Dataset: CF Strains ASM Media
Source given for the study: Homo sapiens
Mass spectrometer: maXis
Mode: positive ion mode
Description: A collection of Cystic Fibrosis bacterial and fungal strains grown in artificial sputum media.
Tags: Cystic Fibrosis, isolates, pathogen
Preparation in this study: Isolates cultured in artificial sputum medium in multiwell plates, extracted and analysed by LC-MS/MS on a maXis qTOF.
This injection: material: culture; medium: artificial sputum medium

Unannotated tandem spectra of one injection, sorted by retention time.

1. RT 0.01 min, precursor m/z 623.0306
strong (>30%): 540.0056 623.0309 558.0167 477.9879 393.9707
medium (5-30%): 475.9901 413.9801 269.9328 455.9851 478.9864 457.9881 415.9742 331.9523 274.9302 329.9594 289.9401 541.0010 354.9432 353.0077 411.9780 229.9228 416.9865

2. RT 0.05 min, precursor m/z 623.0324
strong (>30%): 540.0068 623.0306 477.9864
medium (5-30%): 558.0199 455.9882 393.9695 415.9681 475.9901 413.9755 541.0059 457.9831 353.9507 268.9823 391.9702 287.9462 204.9725 333.9511 476.9951 291.9378 351.9607 478.9702 495.9862

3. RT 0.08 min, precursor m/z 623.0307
strong (>30%): 623.0330 540.0054 477.9884
medium (5-30%): 558.0169 475.9946 393.9706 289.9459 455.9839 413.9802 395.9705 415.9742 291.9377 541.0098 331.9527 351.9611 274.9312 329.9617 269.9389 391.9707 602.0304 333.0033 480.0159

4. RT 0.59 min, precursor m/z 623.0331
strong (>30%): 540.0087 623.0311 477.9891
medium (5-30%): 558.0136 475.9947 455.9886 393.9716 478.9913 311.9507 331.9520 413.9763 351.9637 435.9848 287.9547 373.9624 333.9457 395.9664 541.0110 125.9929 415.9757 457.9833 123.9917

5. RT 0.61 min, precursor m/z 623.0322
strong (>30%): 623.0330 540.0081 477.9883 558.0159
medium (5-30%): 455.9850 331.9581 415.9757 475.9935 393.9689 541.0096 125.9896 413.9773 289.9460 351.9611 457.9746 209.9601 373.9628 456.9774 395.9673 290.9237 478.9855 353.9554

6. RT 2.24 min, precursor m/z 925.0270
strong (>30%): 922.0101
medium (5-30%): 923.0076 922.1517 644.0079 839.0513 921.8898 651.2151 677.9521 545.9742 829.8002 266.1211 923.4334 601.8196 882.6643
weak (<5%): 794.9673 652.7177 750.8032 810.8746 679.9181 737.9167 678.9750 790.0090

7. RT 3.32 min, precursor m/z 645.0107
strong (>30%): 242.1719 169.1376 384.0258 487.2145 552.2439 129.0988 371.2470 569.0190 592.2889 643.3501 335.1865 526.2697 585.1743 283.1109 546.1736 399.1903 496.1451 169.0963 342.1998 466.0882 514.7003 215.1386

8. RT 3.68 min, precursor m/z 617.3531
strong (>30%): 477.9905 539.9962 125.9919 404.8473 480.3597 540.0873 101.0692 455.9827 361.1406 615.3854 323.0129 358.2202 230.1160 437.4620 259.0765 250.9782 432.9995 470.8524 251.0412 615.5778 373.9532 488.4715

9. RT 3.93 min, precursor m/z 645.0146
strong (>30%): 256.1467 115.0390 645.0201 316.1533 215.1385 392.2147 319.1542 170.9132 345.1812 642.2260 383.1924 411.0374 607.3080 313.0680 355.2590 175.1073 474.9623 327.1841 548.0427 292.9621 315.1608 498.2770

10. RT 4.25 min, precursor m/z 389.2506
strong (>30%): 389.2487
medium (5-30%): 149.0197 136.0126 331.2216 206.9231 143.0853 226.1581 183.0827 193.1372 285.0443 290.8904 129.0536 216.1312 338.0096 387.2827 101.9823 228.1325 219.1372 264.9904 335.1211 115.0327 306.9709

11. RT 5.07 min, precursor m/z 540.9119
strong (>30%): 354.9446 352.9443 379.0326 210.0658 381.0305 540.9111 380.0335
medium (5-30%): 353.9521 152.9991 538.9095 200.9545 382.0312 202.9523 355.9454 356.9381 444.9250 182.0711 300.1129 442.9258 458.9336 459.9423 355.2362

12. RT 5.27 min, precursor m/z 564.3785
strong (>30%): 564.3746 463.0383 350.9453 267.1407 496.9832
medium (5-30%): 95.0461 99.9888 284.1091 522.0425 110.0748 397.9251 502.9751 541.3583 338.7670 123.1144 228.1239 337.0970 228.1899 392.0895 298.0648 474.0583 250.1599

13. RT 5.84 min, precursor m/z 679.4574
strong (>30%): 679.4565
medium (5-30%): 243.1167 407.1139 235.1672 175.1286 176.1376 453.1861 563.7447 553.8389 252.8869 523.1920 351.8395 478.0702 117.0909 168.9621 426.8246 594.2362 589.0575 199.1117 499.0237 509.0117 242.2898

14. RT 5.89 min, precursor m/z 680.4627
strong (>30%): 680.4554 437.1881
medium (5-30%): 169.0142 522.8977 257.1158 351.2141 454.7734 582.2947 453.1808 198.9326 288.9991 330.8273 225.0750 406.1488 512.8683 625.1246 113.0038 369.9817 477.3370 491.1206 161.0041 644.0082

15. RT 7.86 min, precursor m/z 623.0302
strong (>30%): 322.2692 623.0291 540.0035 477.9868 541.0123 455.9911
medium (5-30%): 475.9979 558.0099 415.9698 411.9721 247.9288 373.9707 496.0030 323.2740 393.9706 413.9760 332.9385 479.0065 351.9601 331.9522 333.9562 289.9438

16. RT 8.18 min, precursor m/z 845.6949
strong (>30%): 184.0741
medium (5-30%): 661.5975 633.0892 363.2881 87.0401 644.9940 281.8542 333.1147 727.5029 237.1828 703.6747 712.9493 748.4830 518.5312 321.2277 613.4170 828.7108 453.3054 488.9574 443.2379 520.2527 191.8323

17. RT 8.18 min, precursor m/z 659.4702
strong (>30%): 659.4689
medium (5-30%): 546.3828 547.3921 495.2529 519.2532
weak (<5%): 572.1099 497.3960 252.2324 412.3159 156.9803 415.2963 107.0793 319.2642 297.9885 435.3219 657.4639 222.8932 404.2622 291.1783 300.2336 640.5021 86.0942

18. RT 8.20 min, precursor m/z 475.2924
strong (>30%): 307.1085 251.0448 363.1670
medium (5-30%): 308.1145 252.0428 93.0658 365.1778 166.9779 157.0849 441.3192 137.0624 291.1648 329.0709 473.3648 113.9732 147.1104 142.1214 289.0621 160.9050 309.1058 254.9581 473.2741

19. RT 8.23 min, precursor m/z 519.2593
strong (>30%): 519.2582
medium (5-30%): 308.1047 101.0608 280.9205 360.2368 476.3027 127.1006 237.1063 236.1614 291.0391 420.2327 251.0402 184.0655 307.1097 332.2155 421.2439 516.3380 253.0443 286.9567 201.0711 421.3092 363.1807

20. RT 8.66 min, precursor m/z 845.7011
strong (>30%): 184.0724
medium (5-30%): 185.0706 554.3346 104.1114 132.0976 105.1097 180.0826 124.9985 146.0444 778.6297 283.2717 517.7631 843.5200 186.2028 373.2456 174.0201 351.2839 203.1233 249.8956 350.1447 661.6087 355.2782

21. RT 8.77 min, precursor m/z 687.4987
strong (>30%): 687.4987
medium (5-30%): 685.4398 282.2681 351.2308 158.1330 446.9955 397.1824 246.1786 418.2055 448.2489 254.2473 267.2047 297.1274 237.2317 495.2722 285.1376 366.9384 402.2299 574.4124 111.0024 178.1108 590.9775

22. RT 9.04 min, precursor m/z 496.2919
strong (>30%): 496.2943
medium (5-30%): 80.9477 183.0687 167.0598 457.3090 315.1812 239.0875 283.1234 407.2807 454.2872 96.8937 265.1384 339.1826 452.2726 136.0864 266.9900 311.2864 494.5562 421.2882 155.0704 165.1076 423.1958

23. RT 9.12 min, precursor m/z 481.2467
strong (>30%): 481.2506 425.1921
medium (5-30%): 167.0580 117.0909 279.1682 80.9489 184.8869 337.1844 86.9339 185.8911 348.1510 83.0832 349.1450 337.2246 252.1414 124.1200 364.1764 219.1256 280.0391 133.0247 253.0643 256.2554

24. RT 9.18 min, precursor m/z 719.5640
strong (>30%): 184.0721
medium (5-30%): 185.0762 575.4953 577.5183 88.0477 204.1248 265.2466 282.2801 324.7944 125.0009 282.2732 106.0187 579.5481 639.4847 178.1008 353.3029 97.0978 385.7581 578.5208 139.1115 244.8402 580.8411

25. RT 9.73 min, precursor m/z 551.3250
strong (>30%): 551.3231
medium (5-30%): 114.0962 223.2016 185.1214 203.0546 291.2355 247.2308 437.2727 336.1691 263.1774 286.8285 391.2830 252.1183 269.2458 549.5084 157.0797 269.1676 384.3521 503.7490 548.3906 167.0573 259.1968

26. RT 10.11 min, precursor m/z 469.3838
strong (>30%): 469.3862
medium (5-30%): 135.1306 165.1284 368.3490 316.7896 135.0104 159.1196 162.9997 121.1062 189.0189 467.5309 467.2043 102.0907 111.1177 431.3615 375.2486 467.3635 221.1426 282.2751 125.0805 277.1351 163.9045

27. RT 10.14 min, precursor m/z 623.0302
strong (>30%): 623.0309 540.0061 393.9734 558.0073
medium (5-30%): 331.9498 475.9879 264.2697 477.9812 455.9788 287.9483 415.9736 373.9580 541.0010 413.9725 620.3740 227.9878 456.0346 542.0046 620.4199 289.9412 268.2956 457.9852

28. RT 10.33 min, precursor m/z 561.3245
strong (>30%): 282.2784 310.3099 309.3249 363.1698 281.2961 561.3303
medium (5-30%): 419.2332 251.0493 299.3046 559.5131 559.3737 420.2383 429.2458 327.3358 307.1055 228.1831 198.1585 363.2161 364.1657 403.1913 458.2964 336.2204

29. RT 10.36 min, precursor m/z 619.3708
strong (>30%): 540.0052 477.9871 619.3741
medium (5-30%): 558.0289 455.9800 415.9640 269.9343 331.9593 413.9713 581.3748 559.0241 393.9717 248.9845 451.1916 274.9320 457.9773 145.9960 247.9285 362.7200 582.3684 308.1940 416.9682

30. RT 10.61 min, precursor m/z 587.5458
strong (>30%): 587.5435
medium (5-30%): 585.4634 523.3953 363.1772 283.2756 148.1030 345.1254 332.2844 222.1428 416.2120 585.4175 153.0646 585.2361 417.2509 320.1171 211.1651 461.2590 307.1411 327.3241 420.1960 334.0769 319.1432

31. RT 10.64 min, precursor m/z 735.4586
strong (>30%): 184.0719
medium (5-30%): 617.5043 87.0459 733.4774 99.0782 273.2571 185.0769 591.5499 733.4387 340.2681 368.4026 566.9579 337.3043 591.6164 625.3358 239.2265 286.9906 133.0909 406.2393 569.3318 577.5339 115.0774

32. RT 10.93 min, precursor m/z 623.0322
strong (>30%): 540.0058 623.0275
medium (5-30%): 475.9886 331.9563 477.9872 558.0165 619.3486 313.1768 621.4005 314.1776 415.9582 457.9794 553.3904 620.3654 455.9926 415.9950 248.9687 462.4337 493.9989 395.9639 573.3510 123.9912

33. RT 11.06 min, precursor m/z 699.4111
strong (>30%): 699.4091
medium (5-30%): 645.3868 417.2472 179.1287 298.0848 639.0283 645.4949 587.2874 243.9323 506.3638 429.1353 492.2384 675.4670 680.4384 223.0892 221.1930 109.1215 290.9411 532.4855 495.2718 394.3555 463.2984

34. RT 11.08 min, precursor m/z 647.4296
strong (>30%): 264.2660 647.4254
medium (5-30%): 265.2669 645.4802 282.2714 423.2172 140.0670 307.1482 165.1233 337.2713 537.3357 284.8124 601.4531 113.0773 214.1017 252.2608 253.2216 421.3544 173.1503 594.8894 589.4568 309.1618

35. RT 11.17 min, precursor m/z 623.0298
strong (>30%): 540.0032 623.0242 393.9772 558.0192 476.0005
medium (5-30%): 310.3018 620.4313 602.0422 296.9286 517.7751 455.9724 477.9839 105.0727 184.9700 274.9351 619.3566 353.9407 339.3458 125.9891 573.3650 163.0782 311.9428

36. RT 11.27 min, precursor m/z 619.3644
strong (>30%): 619.3730 540.0065
medium (5-30%): 477.9945 353.9510 616.5672 263.2705 331.9616 393.9699 101.0591 289.9331 342.9509 414.0584 213.0330 268.9926 520.0004 89.9852 333.9480 264.2594 558.0048 367.1719 455.9944 107.9742

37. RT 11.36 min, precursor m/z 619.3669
strong (>30%): 619.3734 540.0049 477.9936 393.9615 558.0305 289.9486 216.9247 413.9852 541.0084
medium (5-30%): 475.9780 264.2770 330.9414 474.2870 573.3562 292.9122 308.9384 416.0140 291.9414 409.3829 415.9676 476.8795 185.0299

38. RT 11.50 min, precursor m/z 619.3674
strong (>30%): 619.3698 540.0063 455.9882 415.9615
medium (5-30%): 573.3533 540.9990 477.9833 558.0175 267.9373 161.0107 223.0027 490.2988 327.9680 393.9522 290.2086 106.0081 310.2879 264.2719 329.9619 394.8167 411.9966 558.0931

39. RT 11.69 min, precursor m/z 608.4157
strong (>30%): 608.4177
medium (5-30%): 445.2350 310.3081 491.7909 605.3837 268.3099 493.2688 333.0738 220.1407 533.3091 371.1534 371.3143 223.2278 256.9161 283.2702 518.1539 181.0807 336.2340 184.8884 87.0409 385.2209 444.3253

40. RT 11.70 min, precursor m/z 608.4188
strong (>30%): 608.4169
medium (5-30%): 177.1596 588.8820 505.0307 475.1782 164.0825 138.9023 158.9841 330.0377 280.2744 288.0892 422.9877 588.5685 251.0842 605.5203 242.8495 300.3056 405.1536 221.0832 343.0418 540.5009 207.2116

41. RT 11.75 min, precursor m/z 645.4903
strong (>30%): 608.4213
medium (5-30%): 645.4818 577.4965 531.3810 90.9703 163.0025 115.0690 371.1555 460.4407 473.2921 127.1480 559.3649 387.7359 507.1519 585.2999 165.9164 531.4452 545.4218 612.9852 547.3362 600.1628 553.3101

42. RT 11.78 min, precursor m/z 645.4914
strong (>30%): 608.4241
medium (5-30%): 576.5280 530.3559 458.2515 226.9617 106.0106 225.0359 576.4657 369.0297 586.4750 216.9240 283.0347 302.1009 357.4140 439.1601 556.0264 327.2030 608.5499 319.6774 608.5155 158.9672 264.2692

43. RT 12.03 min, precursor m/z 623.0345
strong (>30%): 623.0294 540.0066 558.0100 477.9868 413.9609 475.9894 620.3920 311.9472 620.3643 147.0021 393.9744 266.9324 329.2228 496.7344 148.9342
medium (5-30%): 551.9733 329.9482 416.9675 621.3657 90.9778 125.9872 267.8556

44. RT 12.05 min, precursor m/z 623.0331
strong (>30%): 623.0300 539.9971 620.3588 621.3678 455.1949 558.0314 457.9857 476.9870
medium (5-30%): 340.3556 392.9704 158.9665 260.7580 454.3217 541.1482 581.1649 620.3689 581.9894 619.3671 232.9766 603.0428 229.1390 284.2857

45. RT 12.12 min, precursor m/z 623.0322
strong (>30%): 623.0334 540.0059 477.9886 540.9933 226.9478 620.6913 416.9874 127.1478 619.3617 311.2591 236.9902 477.0744 478.1214 146.9971 289.9380 393.9720 185.9476 414.0561 247.9338 330.9923 558.0290 559.0179

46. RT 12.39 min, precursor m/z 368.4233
strong (>30%): 368.4214
medium (5-30%): 324.3232 324.1838 111.0734 247.0898 331.3276 162.1248 228.1286 184.8832 324.7854 334.2796 197.0822 270.1465 338.3043 114.0451 133.0836 289.2505 184.1622 281.8770 325.3231

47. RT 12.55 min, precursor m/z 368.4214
strong (>30%): 368.4253
medium (5-30%): 324.3238 118.9906 298.6872 173.0132 230.1260 326.3125 316.3103 263.1569 366.2819 130.1436 162.9962 245.1057 227.1322 293.1372 184.8934 359.7786

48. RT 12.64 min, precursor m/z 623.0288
strong (>30%): 623.0325 540.0008 477.9819 116.9910 619.3564 475.9804
medium (5-30%): 541.0191 287.9538 558.0163 610.7181 603.4348 106.9490 399.1119 158.9731 374.3225 621.4698 574.3477 300.8277 354.9493 620.5888 116.0682 416.9479

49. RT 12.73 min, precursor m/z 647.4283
strong (>30%): 264.2680 632.6206 632.6517
medium (5-30%): 630.6191 140.8893 282.2739 633.6293 631.6223 258.9701 489.3095 643.5817 206.0573 230.1515 365.0600 614.4814 621.4294 117.0885 247.1687 408.3735 586.1265 200.1224 645.1359

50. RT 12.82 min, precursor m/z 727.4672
strong (>30%): 685.4347 686.4379
medium (5-30%): 87.0424 687.4380 203.1290 725.4747 319.2051 195.1537 310.2011 625.8932 704.4620 685.6578 363.2055 725.5897 688.4351 452.3672 229.1425 194.1192 560.4733 216.9152 656.4557 679.0111

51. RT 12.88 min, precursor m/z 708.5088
strong (>30%): 607.3906 663.4510 551.3250 552.3295 495.2606 608.3925 496.2706
medium (5-30%): 664.4669 665.4390 609.3999 439.1911 663.5946 496.3698 708.5089 553.3309 665.5964 540.7586 606.1894 550.2348 189.1622 217.0020 404.8967

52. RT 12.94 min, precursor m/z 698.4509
strong (>30%): 200.1237 527.0090 664.4489 258.1594 665.4323 564.4570 621.3752 280.1063 645.5654 521.5923 696.4222 632.4099 698.4592 320.2145 282.8912 203.1214 310.8290 666.4607 261.1674 495.2868 538.3921 663.4681

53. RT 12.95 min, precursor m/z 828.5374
strong (>30%): 166.0951 165.1132
medium (5-30%): 259.1604 685.4460 87.0481 97.0676 162.8997 686.4356 167.0939 166.1226 660.5932 84.0420 425.0692 168.0988 649.3397 685.4067 50.9191 761.0016 124.0879 164.1199 686.4284 148.0925

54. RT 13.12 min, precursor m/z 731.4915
strong (>30%): 687.4440 686.4395
medium (5-30%): 688.4505 685.4332 686.5761 126.1371 87.0378 503.4217 647.6047 72.0817 268.2631 482.4973
weak (<5%): 164.0120 684.2601 422.7772 557.1664 689.5693 519.0361 270.8742 668.5585 372.1680 686.0761

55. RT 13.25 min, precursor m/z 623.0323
strong (>30%): 623.0309 540.0118 351.9626
medium (5-30%): 393.9755 264.2667 455.9897 621.4218 477.9793 144.0023 413.9758 457.9710 620.3207 292.9930 354.9474 495.9930 558.0147 226.9810 245.9416 541.0161 208.9240 182.9698 290.9270

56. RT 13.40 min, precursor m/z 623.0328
strong (>30%): 623.0303 540.0054 477.9917 558.0204
medium (5-30%): 125.9916 457.9854 415.9701 413.9823 393.9692 475.9982 479.0019 351.9535 541.0086 292.9203 602.0245 354.9447 331.9545 455.9918 291.9438 289.9474 267.9431 371.9735

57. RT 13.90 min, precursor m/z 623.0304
strong (>30%): 540.0051 623.0326
medium (5-30%): 558.0207 477.9909 415.9778 413.9780 455.9872 475.9966 393.9712 289.9379 329.9572 287.9500 331.9554 457.9973 352.9406 125.9890 270.9886 291.9333 541.0031 371.9710 247.9326 478.9938
